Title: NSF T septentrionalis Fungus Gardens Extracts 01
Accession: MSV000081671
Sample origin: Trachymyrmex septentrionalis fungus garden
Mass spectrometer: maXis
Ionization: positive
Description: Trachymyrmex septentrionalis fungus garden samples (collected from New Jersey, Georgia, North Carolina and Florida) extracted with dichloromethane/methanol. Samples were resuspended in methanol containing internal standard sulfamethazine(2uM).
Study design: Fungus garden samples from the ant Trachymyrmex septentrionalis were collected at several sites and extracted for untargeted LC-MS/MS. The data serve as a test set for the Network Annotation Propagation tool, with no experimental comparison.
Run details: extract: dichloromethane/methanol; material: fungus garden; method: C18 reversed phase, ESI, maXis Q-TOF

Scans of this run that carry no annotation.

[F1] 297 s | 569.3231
184.0721  1000
527.3361  325
187.1462  270
407.3313  263
222.0904  257
221.1541  207
203.1800  204
205.1591  201
263.1995  196
489.2881  196
175.1148  178
434.7623  168
275.1944  162
354.0388  161
219.0988  155
431.1365  155
306.1062  153
479.2510  153

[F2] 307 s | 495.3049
495.3018  1000
437.2631  909
217.1564  185
438.2656  161
312.1577  152
205.1580  149
334.0781  135
189.1617  131
451.1498  126
274.1061  124
185.1328  122
466.2645  122
261.1476  115
360.1176  115
221.1031  113
320.1883  113
193.1209  112
194.1555  112

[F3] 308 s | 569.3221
205.1586  1000
407.3328  796
201.1637  476
187.1448  441
527.3260  427
479.1747  399
189.1633  344
567.2812  304
567.3152  259
188.1460  249
271.0932  247
516.2677  225
495.2105  219
219.1750  209
247.1792  209
441.3480  208
396.2876  200
497.2659  196

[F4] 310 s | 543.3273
525.3176  1000
541.3177  682
543.3309  532
527.3295  222
305.1628  128
301.1819  124
526.3580  124
501.3120  115
499.0065  113
319.1420  108
481.2767  104
184.0949  95
498.3324  95
262.0783  87
406.2542  87
328.2336  85
255.1113  84
430.0140  84

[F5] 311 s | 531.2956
263.1270  1000
528.3356  930
199.1147  734
245.1180  655
217.1246  645
529.3410  493
437.2643  393
409.2717  349
531.2933  310
227.1410  305
251.1588  291
201.1288  268
187.1510  253
259.1248  250
281.1252  227
300.1661  220
205.1567  215
468.2790  215

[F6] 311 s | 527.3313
527.3316  1000
525.3151  342
184.0754  161
277.1682  95
496.2709  79
509.2933  66
383.1801  64
487.3011  62
235.1575  61
245.1149  61
453.2272  57
205.1564  56
333.2130  56
220.1398  56
367.2210  55
397.2331  52
497.2466  52
437.3042  51

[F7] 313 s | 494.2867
335.2572  1000
395.2992  324
329.2133  313
355.2559  312
225.1606  251
261.1819  234
243.1410  231
357.2378  222
261.2279  214
491.2763  211
294.1029  209
337.2484  186
324.2310  182
287.1651  176
389.2630  176
351.0459  175
217.1245  173
233.1486  173

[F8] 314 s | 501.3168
467.3122  1000
485.3242  732
215.1433  678
187.1481  590
439.3190  565
233.1538  546
449.3022  526
421.3079  512
498.3311  455
403.2981  384
455.3157  360
251.1629  331
191.1454  325
405.3166  261
456.3101  243
437.3051  231
499.3234  214
457.3362  211

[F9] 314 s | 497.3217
497.3249  1000
495.3179  368
271.2383  243
317.1867  223
437.2626  181
190.1313  168
184.0775  166
353.0326  166
321.1477  157
191.1387  150
289.1557  138
188.0918  136
347.1906  131
455.6555  130
351.1922  127
435.2823  126
198.1369  124
269.1927  124

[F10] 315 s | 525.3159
525.3204  1000
184.0717  251
523.2858  174
409.1582  133
248.1738  131
248.1430  129
241.1620  123
366.2187  120
488.3000  113
200.1473  112
315.2295  110
244.1315  108
411.2786  108
374.1234  105
439.2958  104
177.0631  103
269.2290  101
522.2789  100

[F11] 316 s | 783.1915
287.0569  1000
288.0602  345
333.2477  310
184.0714  304
203.0660  295
481.2844  272
349.1396  224
337.0994  222
781.3361  216
571.7613  212
271.0963  206
183.0863  200
209.0740  198
303.1459  198
453.1667  198
378.1251  195
535.2015  195
338.1673  191

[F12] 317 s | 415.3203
415.3231  1000
379.2963  439
213.1630  346
398.3107  346
397.3185  343
269.1894  322
201.1262  302
211.1408  253
173.1075  244
175.1110  244
213.1316  212
207.1364  184
331.9584  182
173.1378  176
221.1349  176
233.0394  165
204.1014  164
358.1733  159

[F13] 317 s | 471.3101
471.3067  1000
454.2964  748
225.1603  598
435.2984  551
283.2021  519
455.3536  441
187.1496  430
199.1441  371
235.1740  359
437.3027  348
319.2104  338
201.1630  309
217.1540  293
393.2987  277
437.3472  275
421.2669  271
189.1661  269
269.1894  262

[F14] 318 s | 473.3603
473.3572  1000
283.2053  259
175.1491  194
217.1597  172
235.1708  157
229.1596  149
455.3530  148
454.3028  141
207.1756  137
193.1634  136
247.1677  135
415.2400  133
455.3237  127
205.1587  125
171.1209  124
294.2205  121
203.1378  120
191.1814  116

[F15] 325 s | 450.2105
450.2119  1000
390.1923  846
330.1686  596
188.1434  489
391.1920  227
273.1007  209
207.1574  173
331.1864  137
239.1407  136
184.1241  134
210.1301  133
415.1529  132
291.0365  130
195.1122  129
327.0482  129
194.9913  127
311.2037  125
332.1765  125

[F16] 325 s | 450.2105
390.1890  1000
450.2100  636
330.1669  539
210.1247  291
188.1382  284
189.1670  254
391.2068  205
259.2441  195
229.0857  192
239.0637  185
270.1453  179
273.1843  174
316.0650  170
201.1626  169
223.1677  164
189.1470  162
282.1631  159
253.1380  155

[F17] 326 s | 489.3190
425.2679  1000
353.2078  434
471.3079  376
267.1678  371
201.1634  343
370.2512  311
177.1265  302
253.1543  294
435.2824  291
185.1331  287
329.1478  270
465.7116  259
218.1337  246
213.1264  244
469.3287  242
225.1624  235
203.1479  233
271.1693  231

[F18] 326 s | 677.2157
677.2165  1000
531.1611  94
552.0941  74
367.2451  62
675.2454  57
363.2234  56
645.1717  54
223.1392  52
675.3629  52
525.2533  52
532.1614  51
205.1313  50
455.0160  48
266.1707  48
289.1694  46
500.6884  46
347.0359  45
495.2860  45

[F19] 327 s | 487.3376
487.3419  1000
441.3358  729
205.1587  398
423.3197  390
453.2959  330
469.3403  326
187.1526  281
470.3431  252
233.1530  242
485.3317  241
189.1609  226
173.1362  222
263.2010  213
442.3494  201
267.1633  189
299.2415  186
203.1417  180
408.2952  180

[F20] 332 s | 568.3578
184.0728  1000
455.2421  187
251.1221  179
553.2093  153
458.3130  142
440.2482  133
511.3360  119
565.3264  118
229.1937  117
214.0859  114
463.1788  114
383.0140  105
536.2932  105
201.1635  101
268.0677  101
519.3171  101
190.1222  100
454.2739  97

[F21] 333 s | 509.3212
509.3200  1000
323.1870  184
507.2953  157
339.1140  148
217.1214  134
217.1511  128
427.3235  128
205.1552  127
215.1781  126
329.0875  116
386.2724  115
237.1679  113
321.9204  113
357.2651  113
187.1576  108
227.1051  108
259.0625  108
269.1498  108

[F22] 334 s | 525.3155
525.3140  1000
481.3353  535
184.0705  267
523.3212  260
279.1725  210
261.1546  202
482.3203  199
213.0430  169
382.6517  166
184.1194  164
241.1606  159
270.1767  159
457.2966  153
211.1544  145
508.2064  145
225.1707  140
213.1330  139
373.1905  139

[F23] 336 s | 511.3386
511.3429  1000
509.3186  969
509.2716  174
283.1039  146
237.1690  139
509.3626  131
469.2897  127
311.1623  122
173.1324  115
467.3462  112
491.2208  111
204.1127  106
420.2076  101
291.2556  99
329.1605  97
429.2970  96
319.2057  95
451.2674  95

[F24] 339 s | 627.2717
567.2471  1000
583.2856  335
496.2823  320
523.2683  302
524.2634  288
505.2567  269
568.2448  260
479.2771  248
540.2684  240
185.1342  225
245.1560  212
447.1991  203
219.1449  199
508.2133  191
507.2394  184
387.1747  180
525.2697  174
507.2190  171

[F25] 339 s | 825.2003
287.0572  1000
184.0773  449
539.1678  361
639.2920  226
211.0703  197
590.3467  185
450.1696  168
273.0728  161
794.8918  161
601.6435  154
495.3015  151
738.2712  151
763.1715  150
263.1699  147
341.1503  145
539.1081  145
457.3529  141
315.0851  138

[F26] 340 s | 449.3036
379.0331  1000
343.0080  292
361.0222  204
325.0014  195
223.0698  187
241.1597  186
239.1768  171
173.0956  164
303.2066  164
424.3324  162
449.3058  157
327.1860  155
215.1023  153
321.1562  153
331.0129  151
415.2399  151
446.1835  151
413.2963  150

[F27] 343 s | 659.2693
659.2742  1000
572.2614  588
599.2385  579
641.2672  282
599.2924  278
375.2164  231
234.1267  221
556.2566  219
244.0813  217
302.1091  213
333.7095  207
657.3657  207
176.1060  205
331.1209  205
512.3241  205
617.2860  203
253.1553  199
573.2294  195

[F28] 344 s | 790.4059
387.1918  1000
331.1329  507
332.1391  270
388.1917  210
409.1772  162
389.1998  127
611.2764  124
397.2280  107
591.2874  94
733.1661  89
405.2158  85
497.7524  76
751.6505  72
396.1832  69
415.2060  69
506.3213  68
604.3106  68
310.0863  67

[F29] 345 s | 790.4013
387.1942  1000
331.1290  396
409.1725  358
184.0710  271
291.1036  235
617.0760  205
388.1930  191
401.1030  185
359.1686  178
401.1449  173
568.7542  172
287.1258  169
479.0800  169
197.1418  164
223.1665  158
312.0564  156
728.2584  156
554.6925  155

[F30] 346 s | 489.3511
205.1597  1000
407.3304  754
201.1664  695
189.1670  501
425.3494  438
177.1635  333
203.1790  308
399.2934  267
215.1810  240
353.2790  239
173.1306  232
206.1131  230
453.3383  217
233.1989  214
301.2347  212
191.1872  211
190.1703  197
422.2880  191

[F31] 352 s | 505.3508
441.3387  1000
205.1618  323
249.1442  256
189.1667  255
469.3351  196
206.1691  179
203.1447  171
261.1517  160
423.3265  152
185.1294  148
204.1434  146
215.1833  146
427.2867  139
424.3268  132
223.1699  129
243.1630  123
233.1578  117
229.1552  114

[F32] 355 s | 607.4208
427.3606  1000
409.3488  461
428.3568  331
269.1878  317
559.3047  200
410.3532  187
547.3130  187
445.3817  182
247.2528  169
365.1248  163
589.3109  159
487.3485  153
445.3551  152
341.1280  145
545.2334  142
324.1966  140
413.2755  137
554.2097  134

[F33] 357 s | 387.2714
387.2710  1000
367.1932  83
369.1882  82
308.2885  76
226.1581  69
225.0846  61
291.1664  61
241.0764  60
319.2675  51
253.0281  50
269.1529  45
331.0246  42
368.3231  41
249.0664  36
293.1776  32
276.0672  29
292.1291  26
312.1127  24

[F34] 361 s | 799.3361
799.3359  1000
739.3124  580
357.2011  270
184.0715  269
740.3278  151
416.2140  140
269.1625  128
298.1877  128
440.8316  128
388.2126  117
508.3203  116
619.2659  109
786.2634  109
176.1195  108
797.4215  107
351.1447  102
407.2952  99
166.0612  99

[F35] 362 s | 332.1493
268.2607  1000
269.2645  804
211.1235  150
228.0968  150
233.1334  139
200.1670  135
286.1533  131
241.0960  130
313.2035  122
267.0535  119
270.2631  119
247.0902  116
234.1374  113
271.2632  109
270.2874  105
211.2070  95
205.1138  93
217.1396  92

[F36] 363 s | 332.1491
269.2657  1000
268.2636  547
271.0595  115
206.1518  108
265.0391  107
285.0597  95
309.1386  85
270.2668  83
254.1302  74
299.0587  64
284.2644  38

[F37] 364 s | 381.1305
381.1300  1000
184.0755  137
244.2539  70
304.0784  52
365.1934  48
225.1133  47
241.1953  45
352.1568  45
355.1843  44
174.9210  42
225.1345  40
213.0765  38
230.8855  38
345.1075  35
193.0930  33
211.1496  32
275.0900  31
335.1949  31

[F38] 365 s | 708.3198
708.3176  1000
648.2994  951
184.0739  374
266.1892  366
649.3086  299
588.2698  238
381.1277  232
650.3039  146
528.2468  140
385.1971  132
589.2857  105
185.0799  103
484.8662  99
337.0954  98
420.6795  89
367.2091  86
611.2482  82
485.1964  79

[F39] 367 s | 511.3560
511.3586  1000
184.0739  182
454.3407  134
391.1353  130
203.1822  121
183.0657  118
259.0850  112
351.1880  112
215.1068  111
223.1577  111
509.3128  111
287.1681  108
493.3233  107
258.1501  104
423.2509  103
323.1758  102
329.2048  99
419.1615  99

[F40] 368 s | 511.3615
511.3567  1000
509.2983  315
508.2946  257
509.3246  253
234.1261  164
266.1574  153
288.2426  152
495.2651  145
238.1712  143
345.2105  141
379.2045  135
269.1423  127
352.2774  127
414.3380  127
282.1857  125
328.1826  123
437.3198  123
411.3216  122

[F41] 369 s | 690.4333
184.0735  1000
279.2259  160
450.2532  159
644.2422  151
349.2345  148
314.0898  146
441.9834  138
448.1516  136
487.2563  136
376.1790  135
457.2181  134
243.1384  132
491.8521  131
534.3137  129
631.9695  128
335.2072  127
185.0788  125
511.4156  124

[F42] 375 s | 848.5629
184.0742  1000
807.9976  346
808.0390  222
315.1671  130
433.2603  118
299.2886  117
220.0694  116
279.2257  112
219.1486  109
261.0331  108
794.5486  106
513.1147  105
285.1493  104
329.0360  104
438.1768  102
260.1711  99
670.4943  99
550.3792  96

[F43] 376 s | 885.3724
885.3687  1000
825.3450  388
826.3529  200
827.3408  176
765.3371  166
297.1764  133
381.0327  118
209.1174  106
855.9403  104
392.2412  101
883.4092  94
618.2925  92
825.4257  89
882.5165  89
371.1272  88
302.1070  86
193.1302  85
796.9984  83

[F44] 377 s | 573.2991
313.2727  1000
314.2774  300
207.0342  271
303.1533  271
427.4835  215
513.1450  210
371.2001  195
452.2540  189
297.2146  178
386.1837  176
314.1712  170
445.2001  167
207.1206  152
315.2808  148
443.2018  148
261.2162  141
308.1803  141
541.3071  139

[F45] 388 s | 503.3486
485.3233  1000
486.3297  314
184.0724  260
467.3099  231
439.3263  217
469.3198  183
429.2853  131
279.2320  129
483.3516  122
178.1670  110
361.2328  108
468.3177  108
294.1228  107
295.9186  105
236.1019  103
398.2852  100
315.1540  96
166.0811  90

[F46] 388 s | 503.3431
485.3261  1000
439.3159  494
486.3268  434
487.3454  215
417.2949  153
371.2112  130
197.1376  125
351.0481  121
484.3187  121
213.0775  119
327.2361  119
187.1103  118
426.2063  117
401.2873  116
233.0832  112
501.3366  110
440.3327  108
352.1787  107

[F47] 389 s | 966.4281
966.4317  1000
906.4045  218
907.3990  115
405.2625  66
571.1172  59
344.2364  57
765.7876  57
466.2531  56
556.7851  54
718.3331  53
329.1068  52
314.1295  51
475.3026  51
682.3080  50
606.1805  48
964.5284  47
470.2725  44
364.2403  43

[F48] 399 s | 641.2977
641.2957  1000
581.2786  198
554.2375  96
521.2476  75
337.1998  72
582.2744  67
581.2002  65
184.0764  63
639.4391  63
479.3033  62
242.1702  58
197.1347  56
606.2498  56
239.1012  52
240.1008  52
566.2433  52
567.2690  51
364.1572  50

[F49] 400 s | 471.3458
471.3460  1000
235.1676  185
217.1583  130
189.1645  119
407.3353  103
317.2130  101
435.3307  77
191.1786  71
203.1072  70
184.0753  60
425.3472  58
175.1507  56
469.3586  53
199.1481  46
307.2409  46
303.2433  45
319.2129  45
426.3460  41

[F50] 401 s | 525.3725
525.3731  1000
184.0775  487
415.3342  106
473.3282  90
523.2743  89
384.3076  88
270.9806  86
238.1849  84
281.0989  83
337.1588  82
273.2618  78
377.2653  76
517.2990  76
354.2117  76
185.0732  75
219.0511  73
472.3024  73
297.9847  72

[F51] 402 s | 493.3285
493.3265  1000
184.0703  329
491.3033  291
439.3265  279
309.1797  226
490.3226  218
173.1364  208
261.2182  208
199.0824  203
447.3277  189
262.1482  185
293.2107  185
246.2225  178
195.1165  174
390.2218  168
205.1269  166
276.1482  166
229.1920  157

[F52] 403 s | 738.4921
184.0747  1000
688.4512  264
587.3619  107
337.1154  88
321.1700  85
200.1346  79
249.1659  78
534.2684  74
735.5250  72
268.0604  71
367.2261  71
397.1121  68
706.4866  68
311.2047  68
544.4434  67
354.6785  66
274.1964  65
551.0911  63

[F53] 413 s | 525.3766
525.3730  1000
523.3690  128
523.3425  127
491.2844  103
301.1631  94
184.0724  93
247.2695  93
401.7793  90
242.2116  87
271.1178  87
326.0986  86
425.3079  86
441.3038  86
280.2319  85
297.1096  84
269.1968  76
307.1197  74
273.1465  73

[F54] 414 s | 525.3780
525.3738  1000
523.3422  129
465.2980  120
275.2006  113
240.0723  100
509.3208  91
323.2809  90
469.1070  90
466.2575  89
259.2103  88
523.3851  77
355.0741  76
184.0708  75
226.0527  74
207.1689  71
364.1828  71
281.1868  67
201.1198  66

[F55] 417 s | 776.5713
591.3636  1000
184.0734  925
273.1970  702
255.1171  557
284.1740  557
277.0816  542
239.1546  532
253.0994  502
431.1627  502
221.1456  492
733.8475  483
367.2112  478
624.2352  478
773.5259  473
327.6547  468
230.0399  458
748.2629  448
277.2216  443

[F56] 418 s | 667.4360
667.4366  1000
595.2141  116
665.4266  97
582.2433  80
453.3547  48
227.1242  40
593.2497  39
596.2086  39
184.0810  35
495.1910  35
610.2333  34
459.2985  32
638.2333  30
653.2767  29
313.2686  28
637.2372  27
240.0963  27
199.1432  27

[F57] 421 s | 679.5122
351.2503  1000
352.2554  281
184.0723  151
380.2442  97
677.4164  95
677.3301  56
358.1351  47
355.2776  41
416.7418  37
179.0958  34
223.1110  34
331.1948  34
385.2045  34
677.3771  33
677.4672  33
217.1961  33
623.3167  32
632.4144  31

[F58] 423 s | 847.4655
847.4660  1000
808.0036  255
184.0755  140
313.2745  86
845.5071  63
351.2450  62
809.0037  49
645.2409  47
380.2495  46
660.3471  42
467.3217  37
659.3599  37
814.4512  35
253.2553  33
609.2441  33
193.1565  32
571.3142  31
812.3740  31

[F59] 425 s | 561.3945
561.3976  1000
308.6913  110
276.1750  99
290.1781  92
478.2371  90
335.1921  77
455.3062  72
368.6934  70
361.1349  69
338.2044  67
432.1606  67
496.3635  67
263.0476  66
496.1012  66
506.1450  66
195.0997  65
502.3253  65
248.1358  64

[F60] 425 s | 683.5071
683.5023  1000
681.4181  441
681.4661  379
439.3425  297
649.4647  250
680.4666  177
650.7626  174
411.2519  171
184.0696  167
408.2535  153
681.3503  149
239.2504  136
663.4743  132
484.3674  131
523.0960  127
654.2628  124
207.1665  112
576.1939  112

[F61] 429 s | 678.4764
184.0732  1000
247.1459  370
291.2343  354
385.2279  314
675.4265  309
375.2517  281
247.2017  271
381.2243  261
649.4598  260
198.1588  216
179.1499  209
319.2323  201
532.2473  201
676.4346  198
221.1549  191
382.2553  191
655.0228  189
251.1740  185

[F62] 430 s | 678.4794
184.0727  1000
676.4150  189
185.0746  176
291.2389  170
247.2025  168
379.2622  165
297.2386  161
261.1786  160
519.3604  150
626.4434  141
246.1146  136
675.4238  130
279.2350  129
620.3676  129
640.3630  129
291.2085  121
505.3392  117
191.1031  116

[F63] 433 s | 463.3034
463.3025  1000
189.1596  59
184.0710  53
300.2841  33
416.2790  32
337.1693  31
367.3118  31
327.1088  30
308.1048  29
202.1664  29
217.1575  28
289.1359  28
320.2159  25
377.1996  25
380.3202  25
429.2752  25
307.2518  23
461.5390  23

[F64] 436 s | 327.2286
327.2282  1000
245.1501  178
244.1106  174
238.1045  154
293.2095  138
184.1285  132
301.0859  117
303.1463  111
307.2232  92
265.2146  83
231.2796  79
295.2193  68
273.1218  52

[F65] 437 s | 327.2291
327.2283  1000
227.1422  136
324.1279  107
260.0558  103
312.2330  102
225.1478  89
243.2686  89
325.3166  86
229.1920  82
311.1833  82
201.9560  74
270.1703  69
188.1243  66
293.2072  59
187.1061  58
307.2209  51

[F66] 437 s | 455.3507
455.3553  1000
189.1631  411
203.1870  377
185.1315  318
201.1676  275
437.3456  231
233.1565  191
315.2336  187
215.1817  175
453.3330  171
301.2243  170
287.2107  159
255.2108  158
191.1775  147
246.1714  142
242.0720  140
378.0741  139
203.0748  135

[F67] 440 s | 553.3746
553.3698  1000
337.1150  126
295.1900  116
407.7419  103
520.3491  94
280.1808  91
282.1472  87
179.1063  86
182.9158  85
223.1442  85
551.3507  82
509.3466  80
491.2642  79
469.1929  71
496.3729  70
375.2299  69
316.2887  67
519.3507  67

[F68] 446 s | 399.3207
184.0778  1000
397.3312  578
298.0497  568
227.0486  495
199.1157  464
179.0732  453
297.2336  448
379.3255  448
256.2657  427
272.1562  380
185.0790  370
359.8224  344
384.2928  328
215.1821  313
380.3498  307
186.1302  292
311.3121  224
366.1347  193

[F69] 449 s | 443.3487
340.3214  1000
300.2969  850
283.2643  820
181.1196  787
297.1997  490
215.1812  423
180.0973  420
189.1669  417
383.2921  410
175.1080  397
175.1462  397
240.1865  397
301.2929  393
327.2714  390
191.1806  373
355.2138  367
424.3419  360
186.1330  357

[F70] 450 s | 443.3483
287.2020  1000
175.1160  829
181.1197  762
340.3234  740
172.1305  735
192.1432  713
284.2653  674
250.1944  652
226.1638  630
259.1671  624
246.1328  596
425.3518  580
189.1606  569
313.2478  552
258.1557  541
189.1262  530
233.0861  514
426.3313  497

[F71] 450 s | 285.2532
239.1782  1000
212.1415  723
237.1487  614

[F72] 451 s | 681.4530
681.4539  1000
679.4437  435
184.0723  114
185.0746  104
563.2154  61
424.3184  58
501.3608  57
365.2253  56
381.3232  54
239.1765  54
497.5713  53
651.4477  53
509.3853  51
413.3525  51
437.3796  50
643.3943  48
313.2699  48
251.0359  45

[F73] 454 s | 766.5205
467.3713  1000
184.0732  560
764.6432  429
468.3783  399
607.4911  294
590.4799  248
507.3958  218
313.2752  197
589.4899  187
333.2391  186
608.5020  156
571.4659  126
498.3833  112
469.3716  111
764.4698  100
499.3861  99
763.4752  99
509.4132  96

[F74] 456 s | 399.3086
399.3055  1000
184.0734  317
380.1747  241
191.1461  80
328.3157  72
382.3006  67
216.1796  66
269.2032  64
181.1570  62
216.0518  60
179.0293  45
313.2155  36
260.7263  34
300.2592  32
347.1244  28
332.9204  26
